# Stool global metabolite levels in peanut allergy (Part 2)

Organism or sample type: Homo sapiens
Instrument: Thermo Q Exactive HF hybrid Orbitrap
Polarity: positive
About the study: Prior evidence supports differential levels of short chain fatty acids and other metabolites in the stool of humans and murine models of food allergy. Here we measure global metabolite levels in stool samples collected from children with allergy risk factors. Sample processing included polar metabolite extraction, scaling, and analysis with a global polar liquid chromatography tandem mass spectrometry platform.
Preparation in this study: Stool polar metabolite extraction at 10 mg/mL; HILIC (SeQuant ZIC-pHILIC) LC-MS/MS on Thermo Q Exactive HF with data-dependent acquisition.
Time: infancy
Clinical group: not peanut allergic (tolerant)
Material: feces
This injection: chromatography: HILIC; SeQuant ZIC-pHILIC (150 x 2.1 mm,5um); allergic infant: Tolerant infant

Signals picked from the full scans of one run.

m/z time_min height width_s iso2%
245.1123 6.25 1.6e5 26 -
245.1141 6.25 1.6e5 18 -
214.0908 6.25 1.4e5 11 -
408.2350 6.25 1.4e5 27 -
279.1791 6.25 1.1e5 19 -
122.0716 6.25 1.1e5 19 -
164.0544 6.27 3.5e5 14 -
246.1457 6.27 2.9e5 36 -
391.2090 6.27 2.8e5 50 -
457.2343 6.27 2.8e5 45 -
213.0987 6.27 2.6e5 69 -
190.1269 6.27 2.4e5 35 -
273.1456 6.27 2.4e5 31 -
139.0182 6.27 2.3e5 21 -
247.1098 6.27 2.2e5 28 -
243.1026 6.27 2.1e5 24 -
289.1780 6.27 1.5e5 16 -
529.2921 6.27 1.4e5 45 -
226.0695 6.27 1.4e5 16 -
467.1857 6.27 1.3e5 33 -
155.0817 6.27 1.2e5 21 -
233.1126 6.27 1.1e5 39 -
198.0765 6.27 1.1e5 17 -
253.1171 6.27 1.1e5 14 -
282.1687 6.27 1.1e5 32 -
434.2553 6.29 5.7e5 38 -
152.1285 6.29 2.9e5 35 -
217.0824 6.29 2.4e5 28 -
407.2309 6.29 2.3e5 18 -
184.0972 6.29 2.1e5 26 -
223.1074 6.29 2.1e5 22 -
229.0979 6.29 1.9e5 19 -
479.2809 6.29 1.8e5 29 -
461.2126 6.29 1.7e5 18 -
247.1120 6.29 1.7e5 36 -
529.2978 6.29 1.4e5 52 -
289.2050 6.29 1.4e5 43 -
373.2788 6.29 1.3e5 39 -
189.0762 6.29 1.2e5 27 -
219.3440 6.29 1.1e5 25 -
